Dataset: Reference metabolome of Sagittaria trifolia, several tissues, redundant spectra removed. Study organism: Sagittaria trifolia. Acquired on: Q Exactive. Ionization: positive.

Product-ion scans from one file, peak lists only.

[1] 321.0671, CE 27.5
mass      Abundance
249.046   9.5
231.035   18.1
219.035   100.0
213.025   15.7
201.024   55.6
173.030   28.0
155.019   12.9
131.019   16.2
119.019   18.7
112.896   20.2

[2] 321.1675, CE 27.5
mass      Abundance
321.167   100.0
309.318   0.7
178.145   0.5
80.949    0.9

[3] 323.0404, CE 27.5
mass      Abundance
300.984   27.9
299.987   65.9
277.008   67.0
258.998   61.2
258.974   33.7
257.977   62.4
256.976   28.8
220.021   18.7
116.986   37.0
98.976    100.0

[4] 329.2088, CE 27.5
mass      Abundance
329.209   100.0
176.989   2.0
174.992   4.7
104.993   1.4
98.985    38.4
88.076    1.6
70.066    0.9

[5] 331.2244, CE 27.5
mass      Abundance
331.224   100.0
98.985    4.8

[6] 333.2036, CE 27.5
mass      Abundance
333.203   100.0
269.063   0.5
98.985    1.6
88.076    0.7

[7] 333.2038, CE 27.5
mass      Abundance
333.203   100.0
288.121   0.6
263.124   0.6
191.955   0.5
51.071    0.5

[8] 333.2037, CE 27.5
mass      Abundance
333.203   100.0
309.021   0.5
98.984    0.5

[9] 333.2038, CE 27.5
mass      Abundance
333.204   100.0
257.252   0.5
98.984    1.1
95.086    0.5
54.022    0.5

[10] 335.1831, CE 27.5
mass      Abundance
335.183   100.0
273.262   0.8
272.260   1.2
107.086   0.7
105.070   0.7
91.055    0.8
79.055    0.6
70.066    1.0
67.055    0.7
55.055    0.6

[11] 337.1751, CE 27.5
mass      Abundance
337.175   100.0
314.165   1.2
221.153   0.7
98.976    0.5
96.922    1.0
95.086    0.7
91.055    0.5
81.070    0.9
69.071    0.5
67.055    0.9

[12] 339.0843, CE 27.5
mass      Abundance
339.085   20.3
219.018   7.2
189.007   8.4
177.007   8.6
158.997   15.7
116.986   12.2
116.891   9.2
114.893   91.8
112.896   100.0
98.976    28.3

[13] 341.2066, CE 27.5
mass      Abundance
341.206   100.0
293.211   1.1
109.101   0.5
81.071    0.5
71.086    0.5
67.055    0.7

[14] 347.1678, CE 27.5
mass      Abundance
347.167   100.0
185.115   1.7
69.353    1.0

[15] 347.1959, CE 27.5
mass      Abundance
347.195   100.0
251.103   2.9
133.102   0.9
109.102   1.0
109.066   0.9
103.110   0.9
95.086    1.9
81.071    1.9
79.055    1.1
67.055    1.5

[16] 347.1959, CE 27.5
mass      Abundance
347.196   100.0
266.126   1.9
265.117   0.8
251.102   5.3
143.008   0.7
81.071    0.6
77.969    0.6

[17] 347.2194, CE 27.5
mass      Abundance
347.219   100.0
160.942   0.5
69.231    1.9

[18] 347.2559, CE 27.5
mass      Abundance
347.256   100.0
104.993   0.6
91.055    0.5
86.097    0.7
70.066    0.5

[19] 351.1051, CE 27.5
mass      Abundance
351.105   100.0
309.079   0.7
267.071   3.8
249.060   3.3
243.072   1.1
207.051   0.9
177.055   1.2
120.081   0.9
86.097    0.6
84.081    1.1

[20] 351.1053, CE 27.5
mass      Abundance
351.105   100.0
309.085   23.2
291.075   11.5
237.028   11.9
219.018   9.5
177.007   6.5
158.996   10.6
116.986   10.8
98.976    31.6
56.966    5.5

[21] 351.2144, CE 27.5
mass      Abundance
351.214   100.0
333.202   0.7
70.707    1.0
59.063    0.5

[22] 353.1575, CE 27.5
mass      Abundance
353.157   100.0
237.030   1.1
191.104   10.6
186.046   1.3
185.042   41.1
146.997   1.1
116.986   1.3
98.976    2.8
93.070    1.8
70.052    1.3

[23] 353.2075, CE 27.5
mass      Abundance
353.208   58.8
252.095   4.2
251.092   43.7
219.065   14.3
178.058   5.7
177.055   100.0
162.032   6.2
149.060   6.5
145.029   67.6
117.034   15.1

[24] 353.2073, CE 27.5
mass      Abundance
353.207   28.4
251.091   71.7
219.065   14.2
178.058   4.5
177.055   100.0
162.031   7.3
149.060   6.1
145.028   73.1
117.034   19.2
89.039    4.1

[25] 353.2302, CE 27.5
mass      Abundance
353.230   100.0
335.217   0.6
81.070    0.5

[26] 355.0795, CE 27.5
mass      Abundance
355.081   11.2
312.854   8.0
234.927   9.0
204.915   9.8
192.917   9.2
174.905   10.5
116.892   6.4
114.894   73.7
112.896   100.0
94.930    7.9

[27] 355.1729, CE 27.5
mass      Abundance
355.173   100.0
337.107   1.8
327.085   1.0
305.083   1.9
290.057   1.1
271.115   1.0
262.062   0.9
203.053   0.7
201.055   2.2
137.060   2.4

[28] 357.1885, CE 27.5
mass      Abundance
357.188   100.0
206.042   0.6
204.063   0.5
86.097    0.9

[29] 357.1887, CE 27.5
mass      Abundance
357.188   100.0
334.904   1.0
325.161   1.5
322.337   0.7
181.050   1.4
151.039   2.1
137.060   4.1
121.111   0.6
86.097    0.6
67.055    1.0

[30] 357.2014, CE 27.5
mass      Abundance
357.201   100.0
257.113   1.3
231.097   1.4
217.081   18.0
201.087   0.9
185.092   1.5
173.055   1.0
81.071    0.9
79.055    0.9
55.055    1.0

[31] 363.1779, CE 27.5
mass      Abundance
363.178   100.0
180.978   1.0
123.081   1.0
119.086   0.9
109.101   1.2
107.086   1.1
105.070   1.4
104.993   2.4
81.070    1.0
70.066    1.3

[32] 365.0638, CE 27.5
mass      Abundance
365.059   100.0
347.167   18.0
239.022   17.5
190.123   17.8
167.107   17.7
167.071   15.3
147.044   25.2
98.976    24.6
81.070    19.6
56.966    26.6

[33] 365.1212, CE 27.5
mass      Abundance
365.121   100.0
98.976    0.7
98.228    1.5
69.763    1.4
69.759    1.3

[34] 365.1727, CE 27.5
mass      Abundance
365.169   73.7
157.101   84.6
145.101   71.7
119.086   96.1
107.086   81.5
105.071   96.8
95.049    95.3
93.070    100.0
69.071    72.2
67.055    68.7

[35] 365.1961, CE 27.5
mass      Abundance
365.193   100.0
347.185   37.9
329.174   34.1
301.180   44.6
283.170   31.3
273.185   26.7
145.101   24.6
119.086   34.7
105.070   24.3
93.070    27.9

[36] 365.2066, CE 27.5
mass      Abundance
365.206   100.0
69.889    0.7

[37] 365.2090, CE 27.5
mass      Abundance
365.209   100.0
105.070   12.6
95.086    17.4
93.071    15.7
81.071    19.8
79.055    12.7
69.071    11.5
67.055    17.5
57.071    15.8
55.055    13.8

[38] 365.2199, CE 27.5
mass      Abundance
365.219   100.0

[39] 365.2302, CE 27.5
mass      Abundance
365.230   100.0
347.277   2.3
321.205   3.0
247.085   2.9
229.074   2.4
105.070   2.1
91.055    1.6
81.071    2.8
79.055    1.8
67.055    2.3

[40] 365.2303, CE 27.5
mass      Abundance
365.230   100.0
335.219   0.6
291.196   1.0
195.100   0.5
105.071   0.5
81.070    1.2
79.055    0.6
67.055    0.8

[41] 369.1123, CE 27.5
mass      Abundance
369.113   67.3
240.054   55.1
222.044   64.8
204.033   6.6
201.043   6.5
196.065   20.8
194.049   7.5
178.054   29.7
176.038   17.0
56.966    100.0

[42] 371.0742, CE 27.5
mass      Abundance
371.072   100.0
346.961   25.3
311.104   17.9
205.049   20.7
147.065   17.1
129.055   26.1
101.060   18.8
98.976    16.9
97.029    22.0
91.058    21.3

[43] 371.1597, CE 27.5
mass      Abundance
371.160   100.0
349.169   9.0
294.178   9.9
268.266   10.5
238.117   7.8
181.051   8.1
107.086   8.8
87.045    12.5
57.071    9.1
55.055    12.1

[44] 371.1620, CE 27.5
mass      Abundance
371.162   100.0
147.066   6.9
81.070    8.8
66.944    3.5

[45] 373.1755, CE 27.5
mass      Abundance
373.175   100.0
351.184   2.1
343.081   4.0
333.175   3.4
315.165   1.6
294.039   2.6
280.058   2.2
95.086    1.6
87.045    3.4
67.055    2.4

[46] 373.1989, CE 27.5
mass      Abundance
373.198   100.0
325.961   0.6
254.821   0.7
236.170   0.5
129.120   0.6
84.082    0.5

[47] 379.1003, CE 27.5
mass      Abundance
379.100   100.0
337.108   1.5
309.076   1.6
268.050   1.6
252.980   2.1
234.969   2.0
217.047   1.4
185.042   1.8
177.055   1.8
70.078    1.5

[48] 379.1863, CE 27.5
mass      Abundance
379.184   100.0
361.170   2.2
338.968   1.8
335.195   5.1
292.983   1.5
274.974   3.3
116.986   1.7
115.017   1.1
101.947   1.2
98.976    1.7

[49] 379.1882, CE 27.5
mass      Abundance
379.190   100.0
338.968   33.3
274.976   25.6
105.070   14.8
91.055    12.7
81.070    14.9
69.071    13.0
67.055    13.3
56.966    15.5
55.055    13.2

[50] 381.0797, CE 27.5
mass      Abundance
381.079   100.0
378.398   2.5
201.015   4.6
112.896   11.6
64.066    2.8

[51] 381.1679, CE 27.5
mass      Abundance
311.117   71.6
293.106   100.0
229.075   69.1
137.097   81.5
93.070    60.5
79.055    67.9
70.066    79.1
67.055    69.1
56.966    76.6
55.055    59.3

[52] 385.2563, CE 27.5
mass      Abundance
385.256   100.0
81.070    0.5
69.150    1.7

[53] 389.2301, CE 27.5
mass      Abundance
389.230   100.0
204.139   0.6

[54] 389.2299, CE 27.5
mass      Abundance
389.230   100.0
367.180   3.3
349.168   2.4
285.101   2.1
269.106   2.5
267.092   1.6
205.142   3.7
204.138   2.5
88.040    1.5
56.966    2.6

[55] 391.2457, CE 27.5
mass      Abundance
391.245   100.0

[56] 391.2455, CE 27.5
mass      Abundance
391.246   100.0
150.922   0.5
149.024   1.2

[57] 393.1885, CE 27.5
mass      Abundance
393.187   100.0
333.060   1.5
109.102   1.4
97.065    1.8
70.066    2.9
55.055    1.5

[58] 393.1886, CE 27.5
mass      Abundance
393.188   100.0
203.053   0.6

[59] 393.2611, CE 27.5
mass      Abundance
393.261   100.0
260.033   0.5
144.896   0.5
69.729    1.9

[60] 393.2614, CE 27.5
mass      Abundance
393.261   100.0
376.260   1.2
370.200   0.9
352.187   0.6
109.101   0.5
95.086    0.7
91.054    0.5
81.071    0.7
80.949    0.6
56.966    0.7

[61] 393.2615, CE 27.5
mass      Abundance
393.260   100.0
355.184   0.6
82.946    1.0

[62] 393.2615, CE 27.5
mass      Abundance
393.261   100.0

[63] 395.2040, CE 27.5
mass      Abundance
395.204   100.0
242.801   0.6
145.049   0.6
127.039   1.2
123.919   0.7
111.118   0.6
97.029    0.6
86.032    0.7
85.029    1.1
69.071    1.6

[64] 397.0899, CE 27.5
mass      Abundance
397.089   100.0
360.655   2.4
184.073   11.5
124.999   2.3
116.986   3.0
86.097    5.0
80.949    3.2
70.066    3.0
57.024    1.9

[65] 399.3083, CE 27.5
mass      Abundance
399.308   100.0
344.169   0.7
250.126   0.7
238.126   0.6
88.022    7.4
72.045    5.0

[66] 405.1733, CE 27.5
mass      Abundance
405.173   100.0
273.131   1.4
209.154   0.9
191.143   0.9
167.107   1.1
150.100   1.0
149.096   1.1
147.117   1.2
133.101   1.1
85.029    1.1

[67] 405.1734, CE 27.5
mass      Abundance
405.173   100.0
273.130   1.2
168.110   0.5
167.107   0.7
150.100   1.0
149.096   1.4
147.117   1.2
119.085   0.5

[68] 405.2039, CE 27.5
mass      Abundance
405.206   100.0
387.253   16.2
193.942   5.8
144.856   6.1
116.986   6.9
112.076   14.3
98.976    13.3
95.086    7.1
81.070    6.3
59.978    5.7

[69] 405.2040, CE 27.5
mass      Abundance
387.213   57.5
262.982   78.5
239.757   33.6
215.043   30.8
145.101   50.6
119.086   42.5
107.087   31.0
104.993   100.0
95.086    39.4
81.071    46.8

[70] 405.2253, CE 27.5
mass      Abundance
405.225   100.0
331.188   0.5
104.993   1.2
69.646    1.4

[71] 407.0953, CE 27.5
mass      Abundance
407.094   100.0
375.119   2.0
347.108   1.0
340.080   1.2
294.075   1.0
279.075   0.9
233.079   1.1
116.986   0.8
98.976    1.4
71.090    1.1

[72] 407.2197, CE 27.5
mass      Abundance
407.217   100.0
389.229   12.4
351.186   7.1
340.410   6.5
282.875   6.6
241.824   6.6
114.147   6.6
66.941    6.5
56.965    8.7
55.892    7.5

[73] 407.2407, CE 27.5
mass      Abundance
407.241   100.0

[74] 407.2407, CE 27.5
mass      Abundance
407.240   100.0
379.245   1.8
269.136   1.0
191.180   0.7
136.062   1.8
95.086    0.8
81.070    1.3
56.966    0.5

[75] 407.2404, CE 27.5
mass      Abundance
407.241   100.0
351.306   0.5

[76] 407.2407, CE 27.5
mass      Abundance
407.241   100.0
349.200   1.1
345.320   0.6
344.316   0.9
337.162   0.6
301.293   1.5
300.290   1.3
132.102   0.6
104.993   0.7
70.066    1.6

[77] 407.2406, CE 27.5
mass      Abundance
407.240   100.0

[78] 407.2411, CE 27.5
mass      Abundance
407.240   100.0
69.657    1.0
67.055    0.6

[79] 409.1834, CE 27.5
mass      Abundance
409.183   100.0
247.058   2.0

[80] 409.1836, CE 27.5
mass      Abundance
409.183   100.0
247.130   1.4
69.218    1.6

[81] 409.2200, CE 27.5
mass      Abundance
409.217   100.0
349.167   0.8
344.128   0.7
335.179   1.0
316.386   0.7
193.049   1.0
139.924   0.6
115.950   0.6
95.086    0.7
67.055    0.9

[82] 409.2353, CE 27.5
mass      Abundance
409.234   100.0
392.254   69.8
335.189   23.3
308.198   18.2
191.223   14.8
165.947   12.2
69.881    17.9
69.877    28.7
57.071    61.7
51.070    11.6

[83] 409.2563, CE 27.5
mass      Abundance
409.256   100.0
367.180   1.0
349.170   1.8
331.156   1.3
105.070   1.3
95.086    0.8
95.050    1.0
69.951    1.1
69.948    1.4
67.055    0.9

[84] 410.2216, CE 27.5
mass      Abundance
410.224   11.0
387.206   88.8
369.195   100.0
351.184   36.9
333.174   23.8
269.106   26.4
247.085   25.7
229.075   46.6
199.064   10.6
56.966    25.3

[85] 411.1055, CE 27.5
mass      Abundance
411.105   100.0
89.057    5.4
66.051    5.4

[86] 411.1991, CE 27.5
mass      Abundance
411.199   100.0
343.996   1.3
304.280   1.2
241.105   3.3
195.099   1.4
184.074   1.5
84.912    1.2
67.055    1.2

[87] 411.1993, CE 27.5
mass      Abundance
411.199   100.0
295.098   0.8
250.112   0.5
249.110   8.0
147.044   0.8
100.112   0.6

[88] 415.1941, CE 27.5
mass      Abundance
415.194   100.0
383.114   1.1
292.987   1.0
274.974   1.4
195.066   1.9
181.049   1.8
167.071   1.0
107.050   0.9
98.976    1.4
91.055    0.9

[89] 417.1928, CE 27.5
mass      Abundance
400.186   8.3
399.182   100.0
375.185   2.1
335.191   8.4
289.164   2.5
119.086   2.0
95.086    2.0
88.076    2.1
81.071    2.2

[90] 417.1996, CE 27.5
mass      Abundance
256.097   4.0
250.161   5.7
249.157   100.0

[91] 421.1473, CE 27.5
mass      Abundance
421.147   100.0
338.965   5.8
307.107   2.1
237.029   1.5
104.993   2.6
98.976    3.2
85.873    1.1
80.990    1.2
68.911    1.1
56.966    1.1

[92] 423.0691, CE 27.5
mass      Abundance
423.073   76.8
348.014   66.2
309.097   75.5
291.035   63.5
173.077   62.6
120.081   76.7
104.031   60.3
98.976    71.2
85.029    66.9
71.074    100.0

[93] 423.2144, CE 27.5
mass      Abundance
423.214   100.0
315.768   2.6
145.064   2.3
101.062   2.3
69.975    6.4

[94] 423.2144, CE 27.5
mass      Abundance
410.370   100.0
396.243   100.0
232.174   87.5
127.984   97.5

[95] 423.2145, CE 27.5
mass      Abundance
423.218   100.0
353.299   7.1
349.169   8.1
347.153   8.8
257.268   7.4
193.050   17.8
189.991   7.2
183.137   8.0
149.024   11.7
67.055    20.6

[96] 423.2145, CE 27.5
mass      Abundance
423.215   100.0
274.769   5.3
109.101   7.2
93.070    6.7
81.071    8.8
67.055    15.1
55.055    8.4
54.975    5.9

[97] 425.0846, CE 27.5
mass      Abundance
425.083   100.0
407.166   5.5
295.115   4.5
293.100   11.9
234.187   5.0
163.113   4.0
98.976    5.0
78.038    4.5
70.969    9.0
56.966    5.0

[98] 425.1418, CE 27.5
mass      Abundance
425.141   100.0
293.099   1.8
70.063    0.7

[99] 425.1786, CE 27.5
mass      Abundance
425.178   100.0
408.288   0.8
262.238   0.7
210.150   1.0
182.118   0.8
154.123   0.7
100.113   0.8
85.029    1.2
67.055    0.7
55.055    0.7

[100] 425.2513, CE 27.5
mass      Abundance
425.251   100.0

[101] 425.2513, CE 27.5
mass      Abundance
425.251   100.0
69.632    1.4

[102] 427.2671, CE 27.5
mass      Abundance
427.267   100.0
262.981   1.4
121.101   1.1
104.993   2.9
81.070    1.0
69.071    1.0

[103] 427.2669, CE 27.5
mass      Abundance
427.267   100.0
367.179   0.9

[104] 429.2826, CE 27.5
mass      Abundance
429.282   100.0
293.762   0.9
220.920   0.8
184.999   0.9
81.071    0.9
69.897    1.8
69.894    1.3
51.915    0.7

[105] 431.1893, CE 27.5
mass      Abundance
431.189   100.0
269.136   2.0
183.138   0.5
86.097    0.5

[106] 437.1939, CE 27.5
mass      Abundance
437.194   100.0
391.172   2.4
156.041   2.0
119.086   1.9
104.993   2.3
96.019    3.3
93.070    2.0
67.055    3.7

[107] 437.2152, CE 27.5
mass      Abundance
437.215   100.0
351.178   1.6
298.135   0.8
297.165   0.9
297.131   15.4
189.113   0.7
104.993   0.6
97.102    0.7
81.034    0.6
55.055    0.6

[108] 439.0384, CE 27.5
mass      Abundance
381.080   20.5
366.109   2.2
365.106   59.3
277.089   7.7
203.053   13.1
185.042   6.4
180.975   2.4
96.922    100.0

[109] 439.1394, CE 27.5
mass      Abundance
439.138   18.5
395.137   29.3
377.230   25.0
353.127   100.0
237.028   33.0
219.018   28.2
116.986   12.5
110.976   14.9
98.976    47.8
56.966    17.2

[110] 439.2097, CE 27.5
mass      Abundance
421.219   50.9
386.204   3.7
378.235   8.0
377.230   100.0
353.128   15.9
295.152   18.3
182.090   3.8
152.080   3.7
151.076   7.5
98.976    7.1

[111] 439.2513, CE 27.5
mass      Abundance
285.221   5.2
246.044   4.0
137.027   100.0
119.016   53.5
105.071   6.2
81.071    3.6
73.029    47.2
65.006    32.2
55.019    39.6

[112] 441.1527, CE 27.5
mass      Abundance
441.153   100.0
219.020   1.8
177.055   1.9
133.065   1.4
121.065   1.7
116.986   1.4
98.976    1.4
85.029    2.6
75.083    1.5
72.081    1.5

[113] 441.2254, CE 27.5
mass      Abundance
325.070   71.1
318.686   70.3
105.071   100.0
100.113   89.2
95.086    66.7
93.071    61.6
81.070    91.3
79.055    95.7

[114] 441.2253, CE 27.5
mass      Abundance
441.225   100.0
382.416   10.2
353.135   15.4
297.785   10.4
281.137   12.9
174.800   10.1
146.086   10.1
124.039   15.8
95.087    11.2
55.055    9.6

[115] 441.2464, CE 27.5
mass      Abundance
441.246   100.0
423.192   1.6
355.173   1.3
277.155   1.0
247.145   1.4
177.055   8.3
147.044   5.1
145.029   4.9
119.049   0.8
117.034   1.4

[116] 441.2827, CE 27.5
mass      Abundance
441.283   100.0
353.157   0.8
269.136   0.8

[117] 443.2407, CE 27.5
mass      Abundance
443.242   100.0
417.108   3.5
287.157   3.2
255.118   3.1
194.062   3.2
175.160   3.0
165.092   3.2
119.086   3.0
85.982    2.9

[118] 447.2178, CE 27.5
mass      Abundance
447.218   17.0
144.993   100.0
